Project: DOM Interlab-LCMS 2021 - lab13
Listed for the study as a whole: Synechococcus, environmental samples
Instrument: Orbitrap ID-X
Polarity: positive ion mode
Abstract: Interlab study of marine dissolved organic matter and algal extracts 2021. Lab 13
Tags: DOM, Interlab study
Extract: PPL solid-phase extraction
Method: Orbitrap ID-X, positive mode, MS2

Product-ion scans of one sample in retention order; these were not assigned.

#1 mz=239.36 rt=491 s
179.28 100
175.29 88
123.20 87
161.26 77
193.31 73
239.37 69
221.34 68
111.15 65
133.23 49
203.31 47

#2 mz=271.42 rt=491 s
193.31 100
175.29 95
221.34 91
203.31 75
133.23 68
179.25 67
123.20 58
107.19 57
207.27 56
173.54 50

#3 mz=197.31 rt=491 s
113.17 100
179.28 51
95.14 46
57.09 42
137.23 40
151.26 32
79.13 30
165.25 27
133.23 23
123.20 22

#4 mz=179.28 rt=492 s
179.28 100
135.21 93
151.26 66
95.14 58
133.23 54
105.17 50
119.20 49
79.13 40
57.09 33
123.20 30

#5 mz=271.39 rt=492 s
193.31 100
175.29 75
133.23 60
179.25 59
207.27 51
221.34 47
203.31 42
107.19 40
151.23 38
157.26 32

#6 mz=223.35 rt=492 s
223.44 100
114.08 19
223.35 12
163.24 10
142.10 10
135.21 7
121.18 6
166.31 6
107.19 6
93.16 6

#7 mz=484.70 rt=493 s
451.64 100
437.58 86
419.59 85
437.61 79
451.61 73
419.55 67
391.53 56
391.56 54
469.64 52
433.61 48

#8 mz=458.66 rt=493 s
409.56 100
423.58 89
391.53 69
363.50 59
441.61 58
349.47 46
331.45 45
423.62 37
391.56 35
381.53 33

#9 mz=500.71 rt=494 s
451.61 100
433.58 92
465.64 91
465.67 71
405.56 71
433.61 62
483.67 54
391.53 52
387.53 51
451.64 47

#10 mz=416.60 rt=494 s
367.50 100
321.45 70
381.53 70
339.48 61
349.47 61
289.39 57
307.42 57
399.56 47
335.44 42
261.37 42

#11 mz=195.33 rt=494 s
137.23 100
121.22 54
195.33 34
177.30 23
93.16 18
109.21 16
107.19 15
119.20 15
149.28 15
85.15 12

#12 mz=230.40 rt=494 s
195.33 100
137.23 58
148.27 35
177.30 34
121.22 29
230.38 28
149.28 24
166.30 17
109.21 16
213.36 11

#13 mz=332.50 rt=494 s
332.65 100
332.59 94
247.38 48
279.44 42
269.41 40
229.35 38
261.41 32
265.41 29
283.40 29
149.21 28

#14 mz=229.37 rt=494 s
147.26 100
229.37 95
165.29 43
81.15 41
175.29 31
119.20 25
157.26 25
123.24 24
105.17 22
91.14 18

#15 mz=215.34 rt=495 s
119.20 100
137.23 82
165.25 39
201.31 31
91.14 24
95.18 23
147.23 22
109.21 14
93.16 13
67.12 9

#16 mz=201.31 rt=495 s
119.20 100
137.23 88
201.31 44
95.18 37
91.14 34
109.21 23
93.16 23
67.12 15
147.23 13
101.12 12

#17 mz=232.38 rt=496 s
119.20 100
137.23 95
201.31 75
165.25 72
232.44 49
197.31 36
215.34 33
183.28 23
147.23 21
95.18 16

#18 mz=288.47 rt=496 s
193.31 100
239.36 55
221.34 49
175.29 46
257.39 32
133.23 27
203.31 27
271.42 27
253.39 19
157.26 18

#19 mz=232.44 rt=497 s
119.20 100
137.23 97
165.25 80
201.31 77
232.44 52
197.31 37
215.34 35
183.28 25
147.23 21
109.21 18

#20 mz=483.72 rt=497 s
483.80 100
449.63 18
435.60 15
417.57 13
467.65 11
389.55 9
435.56 7
357.49 7
467.62 6
173.54 6

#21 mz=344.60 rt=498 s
344.60 100
229.41 10
214.37 5
327.47 2
230.42 1
309.44 1
207.31 1
235.33 1
267.39 1
249.36 1

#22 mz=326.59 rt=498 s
326.59 100
268.49 32
100.21 30
249.36 24
235.33 21
186.33 21
189.28 20
309.44 20
277.38 19
267.39 19

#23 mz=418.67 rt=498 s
418.67 100
351.49 21
291.41 16
323.47 14
383.55 13
369.52 13
337.46 11
201.31 10
231.33 10
273.38 10

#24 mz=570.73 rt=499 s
113.14 100
103.14 83
243.29 33
163.22 15
293.38 13
261.32 13
503.69 12
131.16 11
535.75 11
391.47 9

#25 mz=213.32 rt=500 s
181.27 100
153.24 91
135.21 68
93.16 32
139.21 27
107.19 14
111.19 12
109.21 12
163.24 10
111.15 10

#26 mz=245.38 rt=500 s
181.27 100
135.21 50
153.24 41
93.16 20
139.21 17
199.29 14
163.24 8
213.32 7
107.19 7
111.19 6

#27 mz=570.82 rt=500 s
113.14 100
103.14 85
243.29 41
163.22 18
521.68 16
293.38 14
535.75 12
553.74 12
503.69 11
391.47 11

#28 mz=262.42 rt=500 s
181.27 100
213.32 38
135.21 31
153.24 26
199.29 14
139.21 12
93.16 11
262.48 9
155.22 7
203.27 7

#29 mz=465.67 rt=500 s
449.63 100
431.60 90
417.57 79
465.64 77
399.54 57
465.68 53
448.64 50
434.61 50
403.57 47
371.52 47

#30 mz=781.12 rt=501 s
173.55 100
781.13 43
173.54 30
346.55 18
781.21 16
381.53 14
214.00 14
319.47 13
351.49 13
613.80 13

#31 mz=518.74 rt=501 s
451.61 100
469.64 81
391.53 74
483.67 60
419.55 52
423.59 51
331.45 47
437.58 46
470.64 44
451.64 43

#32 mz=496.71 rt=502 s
461.64 100
447.61 94
479.67 84
429.58 74
401.56 68
461.67 64
387.53 55
369.50 52
419.59 49
479.70 43

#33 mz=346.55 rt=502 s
346.55 100
176.25 71
194.28 44
128.20 37
110.17 22
328.52 21
346.62 20
297.43 19
158.22 18
159.21 18

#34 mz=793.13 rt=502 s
173.54 100
173.55 35
793.20 31
793.13 18
149.24 13
333.46 13
229.35 12
586.28 12
119.20 12
427.58 11

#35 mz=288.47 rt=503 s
239.36 100
121.22 27
203.31 25
193.31 22
221.34 21
175.29 18
179.28 10
211.34 8
111.15 8
101.12 7

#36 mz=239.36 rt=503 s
239.36 100
207.31 82
179.28 70
161.26 43
123.17 40
175.29 33
121.22 30
193.31 27
111.15 26
203.31 25

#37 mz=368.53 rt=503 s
262.37 100
294.43 25
263.37 15
368.54 15
336.48 8
220.32 7
368.63 6
304.42 5
295.43 4
319.43 4

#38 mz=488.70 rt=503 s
439.60 100
453.63 87
421.57 86
393.54 69
361.49 62
379.51 61
407.54 54
411.57 52
453.66 49
421.60 48

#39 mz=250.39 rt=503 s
250.39 100
190.31 46
97.16 18
69.14 15
182.23 15
191.32 13
162.25 12
162.29 9
134.23 8
176.28 7

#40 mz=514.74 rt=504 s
465.64 100
479.67 98
447.61 81
419.59 73
465.60 63
497.70 62
387.53 60
401.56 53
405.56 51
433.58 48

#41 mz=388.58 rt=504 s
388.67 100
321.45 51
339.48 50
353.51 43
261.37 37
293.43 37
339.44 33
388.63 31
279.40 30
233.35 26

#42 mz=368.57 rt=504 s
262.37 100
294.43 26
368.54 21
263.37 13
336.48 13
333.50 10
351.49 9
319.43 9
291.41 9
368.63 8

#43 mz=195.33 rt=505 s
123.20 100
135.25 67
195.33 59
177.30 58
107.19 46
93.16 45
135.21 30
137.23 29
121.22 27
95.18 24

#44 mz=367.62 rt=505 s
262.37 100
294.43 33
367.62 26
336.48 20
333.50 15
289.43 12
351.49 12
351.53 10
229.35 10
317.45 9

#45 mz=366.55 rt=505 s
366.58 100
349.51 79
366.64 69
317.45 55
289.43 53
229.35 48
331.48 48
271.40 46
335.48 42
366.55 42

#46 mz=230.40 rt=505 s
165.25 100
137.23 64
119.20 35
197.31 31
129.22 30
215.34 24
155.26 21
109.21 17
147.25 17
201.31 17

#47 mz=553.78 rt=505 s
519.74 100
505.67 82
519.70 81
487.64 60
459.62 58
537.73 55
487.68 54
505.71 44
553.74 44
501.71 41

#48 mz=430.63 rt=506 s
383.51 100
337.46 72
397.54 68
365.49 66
323.43 58
355.49 56
365.52 53
305.40 52
277.38 45
305.44 43

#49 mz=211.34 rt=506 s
151.26 100
211.34 67
81.15 52
151.23 51
133.23 38
193.31 35
95.18 27
107.19 27
91.14 22
109.17 22

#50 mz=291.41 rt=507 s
249.43 100
291.48 57
231.33 42
242.35 40
291.45 40
291.41 40
172.28 38
217.34 30
189.28 26
157.26 26

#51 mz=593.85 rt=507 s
593.98 100
593.81 51
559.77 48
527.71 33
577.80 30
545.74 28
559.81 27
499.69 25
593.77 24
545.71 21

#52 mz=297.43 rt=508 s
100.21 100
109.21 71
137.23 31
281.45 30
263.42 26
221.34 25
249.36 25
245.40 24
189.28 24
235.40 23

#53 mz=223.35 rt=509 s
165.25 100
223.35 82
223.44 82
123.20 57
139.25 34
177.30 33
85.11 33
163.27 27
137.23 25
95.18 24

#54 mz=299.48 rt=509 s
109.21 100
100.21 75
114.24 70
186.33 35
137.23 29
245.40 27
263.43 26
107.19 23
235.40 21
221.34 20

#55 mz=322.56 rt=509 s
322.56 100
290.50 21
262.48 2
291.50 2

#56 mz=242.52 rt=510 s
242.52 100
142.30 22
186.41 11
184.39 5
100.21 3
130.29 2
151.23 2
105.17 1
179.28 1
57.13 1

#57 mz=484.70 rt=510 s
435.60 100
449.63 96
417.57 77
467.65 71
389.55 70
449.66 53
357.49 50
407.57 45
375.52 40
417.60 39

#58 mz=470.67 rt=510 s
470.73 100
421.57 84
317.46 65
435.60 58
453.63 53
435.63 50
408.62 47
375.52 46
257.38 45
403.54 44

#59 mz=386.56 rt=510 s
337.46 100
309.44 65
291.41 62
369.52 62
319.43 60
351.49 51
277.38 48
263.39 44
231.33 41
259.35 38

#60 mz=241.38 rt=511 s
121.22 100
181.30 75
191.30 56
163.27 47
111.15 47
209.32 43
107.19 31
93.16 30
135.21 30
223.35 25

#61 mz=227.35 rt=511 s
121.22 100
93.16 72
111.15 60
163.27 55
149.24 53
135.25 51
79.13 50
167.27 47
107.19 45
81.15 44

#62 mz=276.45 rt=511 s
245.38 100
121.22 21
227.35 20
163.27 17
139.25 10
259.41 10
181.30 9
191.30 8
135.25 7
145.25 7

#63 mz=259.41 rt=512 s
245.38 100
121.22 49
163.27 30
227.35 26
139.25 21
135.25 15
93.16 15
145.25 14
181.30 13
79.13 12

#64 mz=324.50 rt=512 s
324.56 100
233.35 27
307.46 26
153.21 26
121.18 22
251.34 21
237.31 16
247.38 16
275.40 15
324.50 15

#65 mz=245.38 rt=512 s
245.38 100
121.22 81
163.27 39
139.25 38
93.16 32
227.35 30
135.25 24
81.15 21
79.13 19
145.25 17

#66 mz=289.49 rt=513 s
289.47 100
221.37 85
193.35 72
231.37 64
289.43 42
241.35 41
239.40 37
223.32 34
229.35 33
95.18 33

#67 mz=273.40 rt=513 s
163.24 100
177.27 71
107.19 66
135.21 64
205.29 52
95.18 50
121.18 45
223.32 45
241.35 44
155.22 38

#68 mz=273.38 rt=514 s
163.24 100
135.21 81
177.27 68
107.19 68
241.35 61
95.18 56
205.29 54
223.32 51
181.27 39
121.18 35

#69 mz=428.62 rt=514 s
379.51 100
411.57 83
393.54 70
361.49 63
333.46 61
351.49 61
393.58 59
361.52 53
319.43 52
273.38 44

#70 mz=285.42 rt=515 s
253.36 100
225.34 93
179.25 91
193.28 68
221.30 52
175.25 39
151.23 38
165.25 36
207.31 33
147.23 31

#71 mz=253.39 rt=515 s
253.39 100
179.25 77
193.28 70
225.34 63
105.17 46
151.23 46
165.25 41
119.20 37
147.23 37
139.21 34

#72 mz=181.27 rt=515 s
125.22 100
55.07 86
181.27 75
153.24 69
107.19 46
135.21 37
93.16 31
79.13 24
91.14 24
81.15 22

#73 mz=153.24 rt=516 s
55.07 100
125.22 66
81.15 25
55.11 24
93.16 18
79.13 16
153.24 15
107.19 12
97.20 9
91.14 7

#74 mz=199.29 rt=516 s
153.24 100
135.21 95
181.27 92
163.24 68
107.19 55
199.29 50
125.22 44
79.13 41
93.16 38
117.19 37

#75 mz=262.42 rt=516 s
153.24 100
181.27 49
213.32 48
199.29 31
125.22 25
107.19 17
135.21 17
167.27 9
93.16 7
185.30 5

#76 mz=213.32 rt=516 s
153.24 100
125.22 66
107.19 36
181.27 29
55.07 26
135.21 18
93.16 13
79.13 12
199.29 9
163.24 9

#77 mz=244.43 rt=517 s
226.40 100
153.24 72
125.22 34
180.35 29
107.19 28
181.27 25
93.16 20
135.21 18
81.15 16
121.22 15

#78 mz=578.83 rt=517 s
578.95 100
578.80 80
173.54 54
543.76 48
561.75 48
561.79 47
547.73 39
543.72 36
529.70 30
529.73 30

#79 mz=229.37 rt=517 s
179.28 100
133.23 85
161.26 47
151.26 42
109.17 30
91.14 27
81.15 25
197.31 24
215.34 23
211.34 17

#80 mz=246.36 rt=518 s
186.28 100
154.25 17
246.49 13
204.27 12
218.33 11
91.14 10
246.47 9
246.32 8
182.27 8
126.22 7

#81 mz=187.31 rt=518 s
88.11 100
187.31 44
83.17 27
55.11 17
105.15 4
109.21 4
142.21 2

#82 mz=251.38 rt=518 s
219.32 100
191.30 86
175.25 29
251.38 29
173.27 25
125.18 25
59.11 24
177.27 21
145.24 20
149.24 17

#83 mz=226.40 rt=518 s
226.40 100
180.35 92
81.15 50
83.17 49
95.18 46
163.31 40
55.11 39
107.19 37
121.22 36
208.38 36

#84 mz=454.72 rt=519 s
422.66 100
454.72 22
423.67 22
437.61 8
405.56 7
359.51 6
419.59 5
377.53 5
387.53 4
419.62 4

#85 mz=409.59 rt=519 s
393.54 100
393.58 83
409.55 80
331.48 80
409.59 79
375.55 77
359.51 73
361.49 73
299.42 65
377.53 64

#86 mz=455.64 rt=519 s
423.67 100
424.66 88
407.57 44
407.54 39
439.63 32
421.60 29
389.55 26
421.57 26
361.52 26
439.60 25

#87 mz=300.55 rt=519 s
172.30 100
140.25 29
95.18 13
97.20 7
300.55 6
173.31 4
123.20 2

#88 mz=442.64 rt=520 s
395.53 100
409.59 99
377.53 96
395.56 95
317.45 71
349.47 71
349.51 66
427.62 60
335.44 52
345.48 49

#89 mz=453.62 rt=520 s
422.66 100
419.59 22
405.56 21
437.61 18
387.53 14
359.50 12
377.53 11
419.62 10
453.62 9
387.56 8

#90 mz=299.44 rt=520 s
172.30 100
267.39 46
189.28 42
207.31 35
161.26 31
179.28 29
221.34 28
249.36 28
95.18 28
140.25 27

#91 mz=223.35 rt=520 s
114.08 100
223.35 78
142.10 55
107.19 53
163.27 52
151.23 48
223.44 48
93.16 44
165.25 42
135.21 38

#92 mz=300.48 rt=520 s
172.30 100
140.25 28
95.18 12
300.55 7
97.20 6
123.20 3

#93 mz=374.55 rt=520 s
374.64 100
325.45 58
297.43 40
279.40 39
265.37 37
237.35 28
247.34 28
339.48 24
311.46 24
307.42 24

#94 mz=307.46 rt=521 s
59.11 100
249.36 97
189.28 97
81.15 85
217.30 74
203.31 69
231.37 66
161.26 66
217.34 65
277.42 62

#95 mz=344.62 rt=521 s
344.64 100
344.60 88
327.47 52
295.41 49
144.28 46
277.42 42
267.39 41
187.32 38
235.33 37
249.36 30

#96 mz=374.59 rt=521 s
325.45 100
374.64 95
265.37 65
297.43 61
279.40 60
247.34 58
219.32 54
307.42 47
357.51 44
205.29 43

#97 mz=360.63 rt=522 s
176.30 100
360.63 43
140.25 33
99.18 16
311.42 15
81.15 14
158.27 14
283.40 13
251.34 13
123.20 11

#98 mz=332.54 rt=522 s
279.44 100
247.38 76
265.41 49
332.65 40
237.38 37
332.59 32
205.33 29
283.40 29
217.30 25
149.21 24

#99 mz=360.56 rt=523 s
176.30 100
360.63 54
140.25 25
311.42 17
99.18 16
283.40 16
251.34 16
81.15 15
158.27 14
123.20 12

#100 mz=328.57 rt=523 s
328.57 100
158.27 78
176.30 42
140.25 37
141.23 19
123.20 17
95.18 16
311.53 11
98.19 10
81.15 9
